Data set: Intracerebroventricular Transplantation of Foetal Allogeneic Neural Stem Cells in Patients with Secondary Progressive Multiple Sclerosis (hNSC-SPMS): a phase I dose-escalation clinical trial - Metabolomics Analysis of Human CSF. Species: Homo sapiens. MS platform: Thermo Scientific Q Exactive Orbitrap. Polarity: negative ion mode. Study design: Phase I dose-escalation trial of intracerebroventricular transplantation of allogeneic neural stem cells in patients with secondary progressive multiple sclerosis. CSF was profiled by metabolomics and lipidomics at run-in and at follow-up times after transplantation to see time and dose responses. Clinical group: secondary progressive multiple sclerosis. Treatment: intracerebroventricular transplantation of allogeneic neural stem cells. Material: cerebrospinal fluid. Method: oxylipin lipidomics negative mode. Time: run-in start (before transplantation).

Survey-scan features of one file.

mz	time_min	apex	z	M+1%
274.9717	5.10	1.6e5	-	-
699.0764	5.10	1.4e5	1	54
305.9635	5.10	1.4e5	-	-
507.0020	5.10	1.1e5	1	38
240.0635	5.10	9.3e4	-	-
306.9609	5.10	9.0e4	-	-
393.0168	5.10	8.8e4	1	26
531.3174	5.10	8.2e4	1	31
643.1413	5.10	7.1e4	1	50
564.3443	5.10	5.9e4	1	52
233.9240	5.10	4.5e4	-	-
389.0586	5.10	4.2e4	-	-
317.0187	5.10	3.9e4	-	-
471.0248	5.10	3.5e4	-	-
615.1098	5.10	3.3e4	1	59
533.0052	5.10	3.2e4	-	-
490.9981	5.10	2.8e4	-	-
624.1074	5.10	2.6e4	-	-
563.0360	5.10	2.5e4	-	-
342.9596	5.10	2.4e4	-	-
534.0215	5.10	2.2e4	-	-
658.0291	5.10	2.1e4	-	-
453.0365	5.11	3.1e5	1	22
539.0933	5.11	2.4e5	1	42
671.1000	5.11	2.1e5	1	69
465.0560	5.11	1.4e5	1	39
491.0904	5.11	1.2e5	1	44
653.0867	5.11	8.9e4	1	41
581.0477	5.11	7.2e4	1	48
627.1084	5.11	5.0e4	-	-
641.0161	5.11	4.5e4	-	-
499.0430	5.11	4.2e4	-	-
643.0582	5.11	3.2e4	-	-
637.0685	5.11	2.5e4	-	-
629.1256	5.12	3.1e5	1	48
350.9697	5.12	1.6e5	1	20
418.9588	5.12	1.5e5	1	37
659.0273	5.12	1.4e5	1	58
667.0481	5.12	1.2e5	1	60
731.0666	5.12	1.2e5	1	62
623.1259	5.12	7.4e4	1	40
448.0461	5.12	6.4e4	-	-
561.0570	5.12	5.8e4	1	51
539.0122	5.12	5.4e4	1	29
589.0701	5.12	4.9e4	1	48
642.0174	5.12	3.5e4	-	-
576.9974	5.12	3.4e4	-	-
628.1094	5.12	3.3e4	-	-
638.1259	5.12	3.1e4	-	-
639.1270	5.12	3.0e4	1	54
643.0153	5.12	2.7e4	-	-
713.0527	5.12	2.6e4	-	-
700.9825	5.12	2.4e4	-	-
578.9991	5.12	2.4e4	-	-
478.2938	5.12	2.3e4	-	-
635.0371	5.12	1.6e5	1	57
645.0659	5.12	1.6e5	1	52
315.0580	5.12	1.5e5	-	-
527.0207	5.12	5.9e4	1	43
223.3750	5.12	5.3e4	-	-
698.2872	5.12	4.0e4	-	-
691.3983	5.12	3.7e4	-	-
165.2609	5.12	3.6e4	-	-
525.0415	5.12	2.9e4	-	-
611.1333	5.12	2.8e4	-	-
607.0002	5.12	2.7e4	-	-
222.6834	5.12	2.5e4	-	-
760.0437	5.12	2.5e4	-	-
701.1649	5.12	2.5e4	1	64
317.0544	5.12	2.4e4	-	-
275.9711	5.12	2.2e4	-	-
513.0592	5.12	2.2e4	-	-
749.0772	5.12	2.2e4	-	-
689.0922	5.12	2.2e4	-	-
522.3230	5.12	2.0e4	-	-
647.1093	5.13	8.6e4	1	48
701.4276	5.13	6.0e4	1	65
725.3230	5.13	5.5e4	1	46
199.1332	5.13	3.8e4	-	-
239.4445	5.13	3.6e4	-	-
316.0574	5.13	2.4e4	-	-
739.3383	5.13	2.4e4	-	-
583.2564	5.15	1.3e5	1	34
369.1411	5.15	9.0e4	1	21
333.1381	5.15	8.2e4	1	20
415.1467	5.15	3.6e4	-	-
605.2383	5.15	2.1e4	-	-
583.0282	5.15	2.1e4	-	-
257.2122	5.15	2.1e4	-	-
613.0755	5.17	6.6e4	1	60
553.0364	5.17	2.6e4	1	46
431.1233	5.19	5.1e4	1	31
573.0907	5.19	3.5e4	-	-
477.3696	5.19	3.0e4	-	-
713.3231	5.19	2.2e4	-	-
574.0909	5.19	2.1e4	-	-
597.0811	5.20	2.0e5	1	53
643.0865	5.20	6.8e4	1	55
433.0111	5.20	4.4e4	1	36
633.0574	5.20	2.7e4	-	-
